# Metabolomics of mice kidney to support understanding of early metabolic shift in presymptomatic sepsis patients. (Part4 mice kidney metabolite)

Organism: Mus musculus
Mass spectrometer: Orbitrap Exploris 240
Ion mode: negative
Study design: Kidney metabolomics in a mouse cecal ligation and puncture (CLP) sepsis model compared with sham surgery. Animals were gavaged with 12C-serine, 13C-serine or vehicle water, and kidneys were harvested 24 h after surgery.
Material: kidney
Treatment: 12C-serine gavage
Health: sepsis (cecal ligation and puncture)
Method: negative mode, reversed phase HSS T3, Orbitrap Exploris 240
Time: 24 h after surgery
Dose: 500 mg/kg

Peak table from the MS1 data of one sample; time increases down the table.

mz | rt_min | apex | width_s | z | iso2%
288.157 | 6.24 | 1.4e5 | 3 | - | -
402.150 | 6.24 | 1.2e5 | 7 | - | -
231.087 | 6.24 | 9.8e4 | 3 | - | -
322.141 | 6.26 | 3.2e5 | 3 | - | -
503.198 | 6.26 | 2.1e5 | 3 | - | -
377.145 | 6.26 | 1.6e5 | 3 | - | -
396.022 | 6.26 | 1.5e5 | 3 | - | -
460.191 | 6.26 | 1.5e5 | 3 | - | -
375.120 | 6.26 | 1.4e5 | 3 | - | -
312.193 | 6.26 | 1.3e5 | 3 | - | -
382.175 | 6.26 | 1.3e5 | 3 | - | -
444.196 | 6.26 | 1.2e5 | 3 | - | -
332.183 | 6.26 | 1.2e5 | 5 | - | -
385.993 | 6.26 | 1.1e5 | 3 | - | -
366.180 | 6.26 | 9.4e4 | 3 | - | -
364.152 | 6.26 | 8.8e4 | 3 | - | -
452.201 | 6.26 | 8.5e4 | 3 | - | -
315.096 | 6.26 | 8.5e4 | 3 | - | -
600.300 | 6.26 | 8.2e4 | 3 | - | -
337.150 | 6.26 | 8.0e4 | 5 | - | -
446.176 | 6.26 | 7.5e4 | 3 | - | -
275.104 | 6.26 | 7.3e4 | 3 | - | -
425.181 | 6.27 | 1.9e5 | 3 | 1 | 28
759.890 | 6.27 | 1.8e5 | 3 | 2 | -
605.258 | 6.27 | 1.7e5 | 3 | 1 | -
488.273 | 6.27 | 1.3e5 | 3 | - | -
125.873 | 6.27 | 1.2e5 | 9 | - | -
185.082 | 6.27 | 1.1e5 | 3 | - | -
389.204 | 6.27 | 7.2e4 | 3 | - | -
200.093 | 6.28 | 3.1e5 | 3 | - | -
827.400 | 6.28 | 1.2e5 | 3 | 2 | -
429.236 | 6.28 | 9.8e4 | 3 | - | -
175.098 | 6.28 | 8.1e4 | 3 | - | -
744.896 | 6.28 | 6.6e4 | 3 | - | -
753.474 | 6.28 | 6.4e4 | 3 | - | -
261.088 | 6.29 | 3.8e5 | 3 | - | -
500.309 | 6.29 | 2.5e5 | 3 | - | -
214.109 | 6.29 | 2.2e5 | 3 | - | -
401.204 | 6.29 | 2.1e5 | 3 | - | -
599.228 | 6.29 | 1.9e5 | 3 | - | -
